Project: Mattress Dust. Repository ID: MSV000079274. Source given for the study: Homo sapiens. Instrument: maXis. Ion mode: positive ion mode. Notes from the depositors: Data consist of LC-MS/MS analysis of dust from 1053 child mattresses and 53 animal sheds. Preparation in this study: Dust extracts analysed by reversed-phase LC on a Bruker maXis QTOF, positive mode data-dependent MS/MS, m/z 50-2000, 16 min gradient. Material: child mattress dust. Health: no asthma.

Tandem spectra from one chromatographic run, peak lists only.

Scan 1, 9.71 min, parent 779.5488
779.549; 1000
184.072; 22

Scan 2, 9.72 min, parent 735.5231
735.522; 1000

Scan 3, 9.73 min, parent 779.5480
779.547; 1000
184.074; 13

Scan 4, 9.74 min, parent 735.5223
735.522; 1000

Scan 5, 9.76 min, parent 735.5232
735.521; 1000

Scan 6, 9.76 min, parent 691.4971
691.496; 1000
133.088; 23

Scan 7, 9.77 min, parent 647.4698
647.469; 1000

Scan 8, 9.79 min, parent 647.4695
647.470; 1000
144.077; 25

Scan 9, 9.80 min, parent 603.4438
603.445; 1000

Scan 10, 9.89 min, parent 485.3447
485.346; 1000

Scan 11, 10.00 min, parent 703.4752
703.474; 1000
391.244; 116
335.219; 99

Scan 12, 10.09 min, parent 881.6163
881.616; 1000
133.083; 29

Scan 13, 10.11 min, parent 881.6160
881.615; 1000

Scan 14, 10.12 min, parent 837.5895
837.588; 1000

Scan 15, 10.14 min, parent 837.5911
837.590; 1000
133.091; 15

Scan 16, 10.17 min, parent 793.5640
793.564; 1000

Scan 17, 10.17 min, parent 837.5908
837.588; 1000

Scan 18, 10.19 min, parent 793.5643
793.565; 1000
184.071; 15

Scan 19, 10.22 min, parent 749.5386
749.539; 1000

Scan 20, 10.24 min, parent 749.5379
749.538; 1000
184.075; 27

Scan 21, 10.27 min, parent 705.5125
705.512; 1000
703.483; 12
184.075; 11

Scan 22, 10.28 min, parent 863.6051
863.604; 1000

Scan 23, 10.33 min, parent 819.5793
819.578; 1000

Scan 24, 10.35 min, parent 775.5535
775.552; 1000
184.074; 44

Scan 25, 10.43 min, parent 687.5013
687.500; 1000

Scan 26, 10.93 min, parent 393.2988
393.299; 1000
281.176; 135

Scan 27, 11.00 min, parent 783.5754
393.298; 1000
413.267; 516
394.302; 177
414.269; 139
184.075; 83
301.144; 52
395.303; 28
415.274; 21

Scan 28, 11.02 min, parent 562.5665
562.566; 1000
281.295; 772
282.282; 442
283.281; 60
253.261; 44
393.299; 32

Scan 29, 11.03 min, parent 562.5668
562.567; 1000
281.296; 729
282.281; 441
283.282; 82
324.337; 26
309.325; 24

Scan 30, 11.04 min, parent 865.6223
865.625; 1000
133.085; 34

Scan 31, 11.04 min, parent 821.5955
821.595; 1000

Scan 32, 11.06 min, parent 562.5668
562.567; 1000
281.296; 866
282.283; 391
283.284; 101
254.252; 25
310.322; 23
324.336; 19

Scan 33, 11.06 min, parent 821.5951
821.594; 1000
177.111; 30

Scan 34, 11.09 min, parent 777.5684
777.569; 1000

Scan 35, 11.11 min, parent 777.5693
777.570; 1000

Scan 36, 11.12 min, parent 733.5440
733.544; 1000
731.521; 13

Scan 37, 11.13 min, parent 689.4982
335.220; 1000
687.500; 778
686.539; 751

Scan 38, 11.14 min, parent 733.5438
733.543; 1000
731.515; 14
184.073; 9

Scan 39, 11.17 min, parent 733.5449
733.543; 1000
731.482; 43

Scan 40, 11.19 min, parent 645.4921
645.493; 1000
309.280; 13

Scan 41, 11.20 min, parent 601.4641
601.465; 1000
600.590; 31
601.577; 19

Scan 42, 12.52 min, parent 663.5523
663.554; 1000
311.298; 56

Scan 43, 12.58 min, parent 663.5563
663.555; 1000
310.284; 43
